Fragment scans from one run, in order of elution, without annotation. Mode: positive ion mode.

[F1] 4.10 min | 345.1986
m/z 273.170;100% / 274.175;11%.

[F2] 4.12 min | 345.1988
m/z 273.171;100% / 274.174;11%.

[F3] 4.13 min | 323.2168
m/z 131.075;100% / 103.080;31% / 148.078;15% / 149.084;13% / 132.078;12% / 73.035;9% / 166.093;9% / 133.104;9% / 195.090;8% / 107.089;7% / 85.069;7% / 119.089;7% / 196.088;6% / 117.095;6% / 59.057;6% / 110.075;6% / 230.125;6% / 147.123;6% / 145.102;6% / 120.083;5% / 134.063;5% / 150.088;5%.

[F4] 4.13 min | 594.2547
m/z 478.264;100% / 335.240;75% / 460.253;61% / 479.267;30% / 208.068;24% / 353.250;22% / 336.243;21% / 461.255;19% / 126.026;16% / 227.146;14% / 317.229;11% / 253.163;9% / 480.266;8% / 378.176;7% / 354.255;6% / 229.162;6% / 209.137;6% / 352.161;5% / 462.255;5% / 496.274;4% / 199.152;4% / 235.152;4%.

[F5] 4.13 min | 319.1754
m/z 148.080;100% / 194.085;66% / 166.090;65% / 134.064;21% / 176.075;14% / 149.086;13% / 135.072;9% / 106.070;7% / 259.147;7% / 167.093;5% / 195.089;5% / 136.080;4% / 132.085;4% / 124.080;4% / 120.085;4% / 273.162;3% / 138.096;2% / 177.080;2% / 231.153;2%.

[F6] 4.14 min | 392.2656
m/z 120.085;100% / 233.168;21% / 86.102;19% / 121.089;9% / 245.192;7% / 137.065;5% / 342.243;5% / 359.272;4% / 377.280;4% / 344.115;4% / 109.106;3% / 243.178;3% / 147.085;3% / 169.105;3% / 95.091;3% / 234.169;3% / 159.085;3% / 103.058;3% / 175.079;3% / 133.106;3% / 135.085;3% / 109.070;3%.

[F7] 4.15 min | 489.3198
m/z 233.168;100% / 120.086;55% / 261.163;48% / 86.102;33% / 116.075;26% / 234.172;17% / 229.158;17% / 262.166;9% / 121.088;5% / 87.105;3% / 230.161;2% / 374.246;2% / 199.184;2%.

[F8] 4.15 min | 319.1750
m/z 148.080;100% / 194.085;70% / 166.091;65% / 134.064;18% / 176.074;16% / 149.085;12% / 135.073;8% / 167.094;6% / 259.148;6% / 195.087;6% / 136.080;5% / 106.071;5% / 120.085;5% / 124.080;4% / 132.086;4% / 107.077;4% / 110.077;4% / 273.163;3% / 231.151;3% / 147.123;3% / 93.075;3% / 177.079;3%.

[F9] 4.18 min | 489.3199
m/z 233.168;100% / 120.086;59% / 261.163;38% / 86.102;37% / 116.075;23% / 229.158;18% / 234.172;18% / 262.166;8% / 121.089;6% / 87.105;3% / 230.161;3% / 117.078;2% / 199.184;2%.

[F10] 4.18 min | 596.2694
m/z 462.269;100% / 337.255;46% / 463.272;31% / 126.026;17% / 319.244;15% / 338.259;13% / 208.067;13% / 227.146;13% / 478.264;10% / 480.279;9% / 335.240;9% / 464.270;8% / 460.253;6% / 209.136;6% / 199.151;5% / 227.183;5% / 213.167;5% / 159.121;4% / 320.248;4% / 352.160;4% / 241.198;3% / 481.282;3%.

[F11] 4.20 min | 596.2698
m/z 462.269;100% / 337.255;48% / 463.272;31% / 126.026;18% / 319.245;16% / 227.146;15% / 208.067;15% / 338.258;13% / 478.264;9% / 480.279;9% / 335.239;8% / 464.270;7% / 213.167;7% / 199.152;6% / 209.136;6% / 460.253;6% / 227.183;6% / 159.121;5% / 320.247;4% / 241.198;4% / 352.160;4% / 229.161;3%.

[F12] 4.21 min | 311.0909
m/z 156.081;100% / 156.016;44% / 108.049;33% / 92.055;18% / 245.106;14% / 154.065;10% / 218.027;9% / 173.062;7% / 155.073;7% / 157.085;6% / 230.084;4% / 141.058;4% / 127.055;3% / 110.064;3% / 125.063;3% / 93.059;2% / 157.018;2%.

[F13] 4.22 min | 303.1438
m/z 146.064;100% / 257.131;52% / 229.137;26% / 180.105;17% / 255.113;12% / 124.082;10% / 243.112;8% / 148.079;8% / 159.120;8% / 229.101;8% / 145.104;8% / 285.130;7% / 95.090;7% / 121.105;6% / 133.105;6% / 242.113;6% / 243.067;6% / 227.122;6% / 214.119;6% / 228.092;5% / 128.054;5% / 230.142;5%.

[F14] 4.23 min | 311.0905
m/z 156.081;100% / 156.016;42% / 108.049;39% / 92.055;22% / 245.106;11% / 154.066;11% / 155.073;8% / 173.062;8% / 157.083;7% / 218.026;7% / 141.057;5% / 230.083;4% / 127.055;4% / 125.063;3% / 110.066;2% / 157.019;2%.

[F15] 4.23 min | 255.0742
m/z 199.080;100% / 137.028;63% / 227.074;53% / 181.068;36% / 237.059;29% / 153.074;16% / 171.083;12% / 145.033;12% / 200.081;10% / 129.074;9% / 138.031;8% / 91.058;8% / 128.069;8% / 157.069;8% / 182.075;7% / 143.090;7% / 131.055;7% / 209.063;6% / 119.053;6% / 152.065;6% / 228.075;5% / 198.071;5%.

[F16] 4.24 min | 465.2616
m/z 120.085;100% / 156.081;58% / 188.075;54% / 344.175;51% / 233.168;43% / 110.076;42% / 86.102;27% / 391.233;22% / 463.255;19% / 146.065;17% / 159.097;12% / 234.173;12% / 126.026;12% / 343.171;11% / 337.256;11% / 205.102;10% / 345.182;10% / 189.078;9% / 199.149;9% / 422.308;7% / 125.102;7% / 285.160;7%.

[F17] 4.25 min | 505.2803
m/z 120.085;100% / 382.263;44% / 221.158;32% / 435.260;29% / 116.075;28% / 86.102;26% / 215.143;25% / 263.142;21% / 126.026;18% / 159.096;13% / 203.145;12% / 381.276;12% / 121.089;11% / 185.137;11% / 131.075;10% / 187.145;10% / 383.263;10% / 243.134;10% / 137.101;8% / 502.217;8% / 144.106;7% / 436.259;7%.

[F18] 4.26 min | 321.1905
m/z 150.096;100% / 108.085;77% / 136.080;71% / 168.106;68% / 148.081;47% / 178.091;43% / 196.101;32% / 194.085;31% / 126.097;30% / 166.091;27% / 83.091;15% / 134.064;12% / 134.101;10% / 151.098;10% / 233.168;8% / 261.163;8% / 164.076;8% / 176.076;7% / 169.111;7% / 124.082;6% / 137.085;6% / 149.086;6%.

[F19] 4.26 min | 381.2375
m/z 175.117;100% / 193.126;97% / 147.121;76% / 147.048;48% / 345.209;39% / 363.221;26% / 105.074;17% / 157.104;14% / 194.130;13% / 176.119;12% / 119.089;12% / 148.124;11% / 107.090;9% / 235.150;7% / 346.208;7% / 93.073;7% / 299.202;7% / 165.130;7% / 148.053;5% / 173.139;5% / 95.091;5% / 245.118;5%.

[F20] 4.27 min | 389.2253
m/z 317.197;100% / 318.201;12% / 121.106;4% / 323.093;3% / 120.086;3% / 259.155;3% / 344.118;2% / 353.246;2% / 351.090;2% / 319.203;2% / 135.125;2% / 159.121;2%.

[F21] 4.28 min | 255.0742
m/z 199.080;100% / 137.027;54% / 227.075;48% / 237.054;27% / 171.083;18% / 181.070;17% / 182.075;16% / 153.072;16% / 165.074;15% / 139.092;14% / 195.090;13% / 145.031;13% / 156.087;13% / 182.104;12% / 211.080;12% / 180.083;12%.

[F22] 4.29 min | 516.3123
m/z 126.026;100% / 337.255;65% / 462.269;61% / 355.265;30% / 161.137;25% / 159.121;25% / 480.279;23% / 319.244;22% / 208.068;18% / 338.258;18% / 463.273;17% / 199.151;17% / 213.168;15% / 147.121;14% / 173.136;12% / 175.152;9% / 227.148;9% / 177.131;8% / 229.162;8% / 356.270;8% / 135.121;8% / 145.105;8%.

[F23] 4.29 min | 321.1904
m/z 150.095;100% / 108.086;73% / 168.106;71% / 136.080;69% / 148.080;42% / 178.092;42% / 126.096;38% / 196.100;26% / 166.090;25% / 83.092;22% / 194.085;18% / 149.088;14% / 120.085;13% / 147.123;12% / 169.108;11% / 131.089;11% / 121.107;11% / 157.107;11% / 233.164;10% / 176.074;9% / 151.097;9% / 122.101;9%.

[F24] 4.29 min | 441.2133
m/z 177.059;100% / 145.033;39% / 178.062;10% / 265.159;10% / 149.064;5% / 117.037;4% / 146.036;3%.

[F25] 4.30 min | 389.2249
m/z 317.197;100% / 318.200;15% / 331.210;10% / 285.114;7% / 121.106;5% / 145.105;5% / 130.069;5% / 120.087;4% / 253.089;4% / 135.085;3% / 225.093;3% / 123.122;3% / 319.205;3% / 344.115;3% / 159.121;3% / 137.064;3% / 201.131;3% / 317.150;3% / 161.061;3% / 133.105;3% / 151.114;3% / 197.136;3%.

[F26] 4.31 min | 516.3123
m/z 126.027;100% / 337.255;66% / 462.270;61% / 161.137;26% / 480.279;26% / 319.245;23% / 338.258;22% / 159.121;22% / 208.067;21% / 355.266;20% / 463.273;18% / 199.151;17% / 147.121;15% / 229.158;13% / 173.136;11% / 227.146;11% / 213.168;10% / 356.268;10% / 189.131;9% / 300.131;9% / 133.106;9% / 481.286;8%.

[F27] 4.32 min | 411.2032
m/z 177.059;100% / 147.048;41% / 145.033;36% / 178.062;11% / 235.147;9% / 265.158;6% / 117.039;6% / 148.052;5% / 149.063;4% / 119.055;3% / 218.121;3% / 146.034;2% / 248.131;2%.

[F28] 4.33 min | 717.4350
m/z 229.158;100% / 213.163;46% / 489.274;26% / 185.169;25% / 360.232;22% / 120.085;20% / 277.122;20% / 230.161;12% / 214.167;10% / 490.274;8% / 249.126;8% / 461.278;7% / 361.235;6% / 358.200;6% / 462.274;6% / 340.188;6% / 209.095;5% / 132.106;5% / 243.138;4% / 505.265;4% / 376.190;4% / 278.122;4%.

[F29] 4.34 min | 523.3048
m/z 263.142;100% / 120.086;41% / 233.168;23% / 264.145;20% / 70.071;12% / 86.102;8% / 261.163;7% / 116.075;5% / 121.088;3% / 234.171;3% / 166.091;3% / 217.139;2% / 130.091;2%.

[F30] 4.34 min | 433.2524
m/z 361.222;100% / 362.225;23% / 180.106;4% / 120.087;4% / 247.088;3% / 137.063;2% / 363.229;2% / 156.085;2% / 159.098;2% / 263.084;2%.

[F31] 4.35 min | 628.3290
m/z 159.095;100% / 351.137;80% / 233.168;34% / 368.162;30% / 468.242;27% / 120.086;22% / 352.139;19% / 593.324;16% / 467.241;16% / 160.099;15% / 469.251;14% / 144.085;13% / 261.163;11% / 86.103;10% / 470.256;9% / 132.085;8% / 141.107;7% / 536.239;7% / 130.068;7% / 234.172;6% / 466.236;6% / 229.157;5%.

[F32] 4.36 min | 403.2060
m/z 331.175;100% / 332.179;15% / 273.172;10% / 120.085;9% / 345.194;9% / 116.076;5% / 331.135;4% / 226.095;4% / 137.064;3% / 213.089;3% / 105.076;3% / 151.114;3% / 171.121;3% / 110.077;3% / 167.073;3% / 109.072;3% / 201.124;3% / 91.059;3% / 132.085;3% / 107.089;3% / 227.113;3% / 211.142;3%.

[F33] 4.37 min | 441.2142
m/z 177.059;100% / 145.033;32% / 178.062;12% / 265.158;9% / 149.064;5% / 117.038;5% / 146.036;4% / 248.131;2%.

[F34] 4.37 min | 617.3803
m/z 263.142;100% / 214.158;72% / 242.153;68% / 355.236;31% / 520.272;27% / 502.260;26% / 197.132;21% / 148.008;19% / 484.250;19% / 264.146;18% / 224.142;16% / 462.269;13% / 395.259;13% / 373.179;12% / 464.220;11% / 337.228;11% / 243.156;11% / 196.147;9% / 215.162;9% / 338.215;8% / 376.227;8% / 356.239;8%.

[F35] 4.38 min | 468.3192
m/z 156.081;100% / 110.076;56% / 422.305;17% / 157.085;9% / 86.103;8% / 423.305;6% / 109.106;4% / 157.138;4% / 180.106;4% / 111.079;4% / 217.137;4% / 466.294;4% / 244.171;3% / 95.065;3% / 199.185;3% / 120.085;3% / 297.160;3% / 159.096;3% / 245.133;3% / 424.317;3% / 112.089;2% / 295.229;2%.

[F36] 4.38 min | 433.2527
m/z 361.223;100% / 362.226;18% / 247.089;5% / 229.077;5% / 147.122;4% / 375.240;3% / 351.186;3% / 119.090;3% / 333.176;3% / 107.089;3% / 430.315;3% / 120.088;2% / 123.122;2% / 145.107;2% / 180.096;2% / 431.247;2% / 176.113;2% / 352.189;2% / 121.105;2% / 126.026;2% / 290.216;2%.

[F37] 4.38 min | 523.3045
m/z 120.085;100% / 263.143;95% / 233.167;60% / 116.075;26% / 264.144;22% / 86.102;22% / 230.163;18% / 229.156;16% / 136.078;16% / 244.171;15% / 180.106;13% / 261.162;13% / 110.076;13% / 234.170;12% / 147.119;12% / 121.087;11% / 187.150;9% / 159.095;8% / 117.079;8% / 109.107;8% / 215.143;8% / 129.107;7%.

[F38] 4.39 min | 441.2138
m/z 177.059;100% / 145.033;35% / 178.062;12% / 265.158;8% / 117.038;5% / 149.064;4% / 146.036;3% / 248.131;2%.

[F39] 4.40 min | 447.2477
m/z 375.201;100% / 296.154;86% / 110.076;79% / 324.148;72% / 263.143;68% / 159.095;34% / 120.086;32% / 297.156;26% / 376.201;21% / 70.072;20% / 360.195;17% / 274.132;17% / 116.075;15% / 325.154;14% / 264.143;12% / 195.092;12% / 397.225;12% / 130.069;11% / 165.082;11% / 421.201;10% / 197.108;10% / 178.062;10%.

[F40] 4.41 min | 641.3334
m/z 345.147;100% / 472.246;59% / 346.153;47% / 347.160;24% / 473.251;17% / 471.236;14% / 639.306;9% / 470.232;8% / 348.165;5% / 412.226;4% / 329.151;4% / 514.218;3% / 116.075;3% / 474.257;3% / 406.129;2% / 120.086;2% / 180.105;2% / 515.226;2% / 516.232;2% / 330.137;2% / 263.142;2%.

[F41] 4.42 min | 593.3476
m/z 343.168;100% / 344.175;95% / 468.251;22% / 345.178;20% / 469.258;18% / 591.319;12% / 466.235;5% / 470.262;5% / 467.242;5% / 346.181;2%.

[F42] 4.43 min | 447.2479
m/z 296.154;100% / 110.076;98% / 375.201;87% / 324.147;82% / 263.144;51% / 70.072;34% / 159.096;33% / 325.150;27% / 120.085;23% / 387.077;19% / 197.111;17% / 297.156;16% / 156.083;16% / 369.068;15% / 376.204;15% / 274.134;14% / 360.194;14% / 86.103;14% / 421.198;13% / 131.092;13% / 160.099;12% / 121.104;12%.

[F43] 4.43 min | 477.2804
m/z 405.248;100% / 406.252;19% / 120.085;10% / 351.187;5% / 126.026;4% / 187.149;4% / 137.068;4% / 145.105;3% / 263.142;3% / 407.254;3% / 159.120;3% / 156.080;3% / 159.097;3% / 347.204;3% / 173.137;3% / 180.107;3% / 273.103;3% / 131.091;3% / 333.182;2% / 369.192;2% / 433.165;2% / 126.095;2%.

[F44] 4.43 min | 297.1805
m/z 285.163;100% / 211.126;42% / 124.080;38% / 164.074;33% / 136.080;27% / 110.066;26% / 225.141;24% / 286.165;21% / 271.146;21% / 212.133;19% / 126.095;17% / 270.138;17% / 125.088;15% / 283.146;15% / 83.092;14% / 269.132;13% / 96.087;11% / 272.154;10% / 105.077;8% / 120.085;7% / 239.155;7% / 213.143;6%.

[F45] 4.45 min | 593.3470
m/z 343.168;100% / 344.174;57% / 591.320;21% / 345.178;12% / 468.251;11% / 469.258;9% / 467.243;7% / 466.236;6% / 470.264;4%.

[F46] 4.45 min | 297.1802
m/z 285.164;100% / 124.081;82% / 211.127;45% / 125.088;38% / 164.075;34% / 110.065;33% / 136.082;25% / 270.136;23% / 283.149;22% / 107.053;22% / 126.095;21% / 271.146;19% / 225.141;18% / 284.153;18% / 212.134;16% / 286.166;15% / 96.085;14% / 269.127;12% / 226.146;12% / 93.076;11% / 224.137;10% / 108.086;10%.

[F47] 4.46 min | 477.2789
m/z 405.247;100% / 406.250;24% / 120.084;12% / 156.080;9% / 110.076;9% / 187.151;8% / 126.029;6% / 147.121;6% / 369.202;6% / 462.265;5% / 95.090;5% / 337.255;5% / 121.105;5% / 180.106;5% / 116.076;4% / 255.183;4% / 215.141;4% / 352.195;4% / 213.129;4% / 351.186;4% / 84.088;4% / 137.064;4%.

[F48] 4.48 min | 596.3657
m/z 344.175;100% / 343.168;48% / 345.180;42% / 470.266;39% / 593.334;33% / 468.251;21% / 469.257;20% / 594.338;18% / 462.270;13% / 471.270;10% / 346.184;7% / 337.256;6% / 463.273;5% / 472.272;2% / 338.259;2%.

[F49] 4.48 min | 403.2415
m/z 331.212;100% / 332.215;17% / 333.217;2%.

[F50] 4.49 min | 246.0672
m/z 228.051;100% / 212.074;29% / 182.064;22% / 204.053;15% / 213.079;14% / 229.054;14% / 184.079;12% / 194.063;9% / 173.088;8% / 166.069;7% / 130.072;6% / 176.057;6% / 145.069;6% / 231.037;6% / 198.058;5% / 156.088;5% / 115.059;5% / 160.082;5% / 159.085;4% / 172.081;4% / 159.031;4% / 199.064;4%.

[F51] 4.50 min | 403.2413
m/z 331.212;100% / 332.215;17% / 273.170;2%.

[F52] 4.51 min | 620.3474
m/z 466.235;100% / 467.242;59% / 206.121;58% / 454.272;42% / 277.195;40% / 472.282;37% / 468.250;35% / 591.317;33% / 373.178;31% / 455.267;16% / 464.219;14% / 465.227;12% / 343.168;11% / 473.286;11% / 344.174;11% / 520.271;8% / 592.323;8% / 278.196;7% / 589.304;7% / 207.124;7% / 148.007;7% / 469.254;7%.

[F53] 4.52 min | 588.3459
m/z 343.168;100% / 344.173;23% / 466.235;7% / 467.243;6% / 468.250;4%.

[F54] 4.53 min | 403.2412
m/z 331.212;100% / 332.215;17% / 333.218;3% / 273.171;2%.

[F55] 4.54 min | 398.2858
m/z 331.211;100% / 131.075;88% / 103.080;20% / 364.285;9% / 381.312;8% / 396.246;6% / 120.087;5% / 110.076;5% / 117.095;5% / 132.077;5% / 72.086;4% / 379.242;4% / 331.152;4% / 85.070;4% / 344.261;3% / 395.240;3% / 163.116;3% / 91.060;3% / 105.076;3% / 175.118;3% / 86.100;3% / 273.165;3%.

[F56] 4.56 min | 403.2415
m/z 331.212;100% / 332.215;16% / 333.217;2%.

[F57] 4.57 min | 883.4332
m/z 617.251;100% / 323.094;67% / 439.188;48% / 618.254;42% / 589.256;21% / 324.097;15% / 422.162;14% / 315.137;13% / 440.192;12% / 493.199;9% / 590.259;9% / 619.257;8% / 250.147;8% / 615.233;5% / 267.174;5% / 137.064;4% / 437.172;4% / 291.068;3% / 423.164;3% / 298.111;3% / 494.202;3% / 201.058;2%.

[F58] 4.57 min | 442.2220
m/z 137.064;100% / 323.093;64% / 250.148;41% / 177.059;26% / 201.058;19% / 267.172;18% / 422.163;16% / 439.187;15% / 324.097;13% / 138.067;12% / 179.075;9% / 72.087;9% / 256.063;8% / 291.068;8% / 251.149;7% / 440.186;7% / 298.114;6% / 263.072;6% / 265.087;6% / 131.075;5% / 423.166;5% / 295.102;5%.

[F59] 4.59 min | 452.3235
m/z 110.076;100% / 156.081;77% / 406.307;49% / 137.064;36% / 450.299;22% / 407.308;18% / 253.198;11% / 408.324;9% / 404.291;8% / 133.033;7% / 112.091;7% / 157.084;7% / 109.107;6% / 287.205;6% / 177.059;6% / 228.051;6% / 145.105;6% / 111.079;6% / 95.064;5% / 449.277;5% / 159.123;5% / 175.043;5%.

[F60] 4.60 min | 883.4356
m/z 617.251;100% / 439.188;62% / 323.094;49% / 618.254;41% / 315.138;24% / 440.189;21% / 422.165;19% / 589.256;18% / 493.200;17% / 298.109;11% / 250.146;11% / 324.096;9% / 619.256;9% / 615.233;8% / 267.174;8% / 137.065;7% / 423.166;7% / 437.173;6% / 494.200;6% / 470.233;6% / 345.147;6% / 590.257;5%.

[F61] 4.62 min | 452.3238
m/z 156.081;100% / 110.076;93% / 406.310;75% / 450.297;24% / 407.310;18% / 377.244;18% / 449.266;17% / 271.211;15% / 145.105;14% / 121.105;12% / 112.091;11% / 253.200;11% / 397.320;11% / 183.119;11% / 408.323;10% / 159.118;10% / 109.106;10% / 147.121;9% / 351.195;9% / 95.063;8% / 135.122;8% / 415.324;8%.

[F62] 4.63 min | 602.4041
m/z 263.142;100% / 313.179;43% / 227.179;30% / 199.184;27% / 264.146;16% / 341.174;12% / 86.102;11% / 200.095;9% / 376.226;8% / 227.106;7% / 314.182;6% / 116.075;6% / 120.085;6% / 295.168;5% / 228.184;5% / 228.091;5% / 70.072;3% / 211.146;3% / 265.149;3% / 488.240;3% / 323.164;3% / 200.187;3%.

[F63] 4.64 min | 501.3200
m/z 245.168;100% / 217.174;59% / 273.163;52% / 98.102;30% / 246.172;20% / 134.101;17% / 116.075;16% / 132.085;14% / 274.166;11% / 86.102;9% / 218.176;9% / 229.159;8% / 120.085;5% / 345.147;4% / 99.104;3% / 462.270;3% / 135.104;3% / 498.319;2% / 110.076;2%.

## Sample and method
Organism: Mus musculus
Acquired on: impact
Preparation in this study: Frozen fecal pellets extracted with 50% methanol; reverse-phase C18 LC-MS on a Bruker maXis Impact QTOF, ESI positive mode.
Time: day 0 post-infection
Method: LC-MS C18 positive ESI, maXis Impact
Health: Chagas disease (infected)
Latitude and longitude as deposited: 32.84 N, 117.26 W
Infection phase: pre
Treatment: Trypanosoma cruzi infection (CL+Luc)
Material: feces
Extract: 50% methanol
Tags: Chagas, fecal, Trypanosoma cruzi
MassIVE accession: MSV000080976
